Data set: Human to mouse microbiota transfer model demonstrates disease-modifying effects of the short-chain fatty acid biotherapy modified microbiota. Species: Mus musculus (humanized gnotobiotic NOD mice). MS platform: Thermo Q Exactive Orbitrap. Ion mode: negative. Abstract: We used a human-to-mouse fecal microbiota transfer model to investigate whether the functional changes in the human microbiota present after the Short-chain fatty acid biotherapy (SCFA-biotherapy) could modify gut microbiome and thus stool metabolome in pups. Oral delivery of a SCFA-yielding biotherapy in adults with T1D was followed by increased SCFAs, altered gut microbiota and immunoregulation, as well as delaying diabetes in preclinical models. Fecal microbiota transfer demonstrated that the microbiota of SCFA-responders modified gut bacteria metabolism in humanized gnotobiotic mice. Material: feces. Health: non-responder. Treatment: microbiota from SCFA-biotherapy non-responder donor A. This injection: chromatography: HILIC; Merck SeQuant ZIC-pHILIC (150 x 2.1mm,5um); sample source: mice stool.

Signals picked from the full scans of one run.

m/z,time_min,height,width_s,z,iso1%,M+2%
304.1038,11.14,1.3e6,55,-,-,-
296.0999,11.14,5.9e5,27,-,-,-
342.1178,11.14,5.2e5,36,-,-,-
234.0520,11.14,3.3e5,18,-,-,-
513.1380,11.14,3.2e5,18,-,-,-
264.1093,11.14,3.0e5,23,-,-,-
181.0600,11.14,2.9e5,20,-,-,-
181.0254,11.14,2.8e5,7,-,-,-
330.1314,11.14,2.7e5,14,-,-,-
379.1503,11.14,2.3e5,12,-,-,-
137.0356,11.15,2.2e6,19,1,8,-
89.0242,11.15,1.5e6,9,-,-,-
273.0615,11.15,1.3e6,31,-,-,-
218.0665,11.15,9.4e5,22,-,-,-
197.0931,11.15,6.8e5,19,-,-,-
208.0609,11.15,2.4e5,17,-,-,-
239.1037,11.17,1.7e6,16,-,-,-
179.0825,11.17,1.0e6,18,-,-,-
325.0974,11.17,6.2e5,15,-,-,-
323.1238,11.17,3.5e5,21,-,-,-
117.0193,11.17,3.5e5,33,-,-,-
310.1105,11.17,3.4e5,18,-,-,-
231.1237,11.17,3.3e5,20,-,-,-
325.1399,11.17,2.3e5,9,-,-,-
116.0716,11.18,1.8e6,18,-,-,-
197.0125,11.18,7.4e5,16,-,-,-
291.0723,11.18,6.2e5,22,-,-,-
171.0775,11.18,3.1e5,19,-,-,-
394.1613,11.18,2.7e5,23,-,-,-
401.0748,11.18,2.3e5,11,-,-,-
191.0826,11.20,1.1e6,15,-,-,-
288.0818,11.20,5.1e5,30,-,-,-
123.0558,11.20,4.0e5,26,-,-,-
136.0403,11.20,3.2e5,28,-,-,-
255.0622,11.20,3.0e5,7,-,-,-
172.0251,11.20,2.7e5,28,-,-,-
242.0280,11.20,2.6e5,13,-,-,-
219.0511,11.22,8.5e5,31,-,-,-
284.0445,11.22,7.1e5,13,-,-,-
428.1421,11.22,4.5e5,28,-,-,-
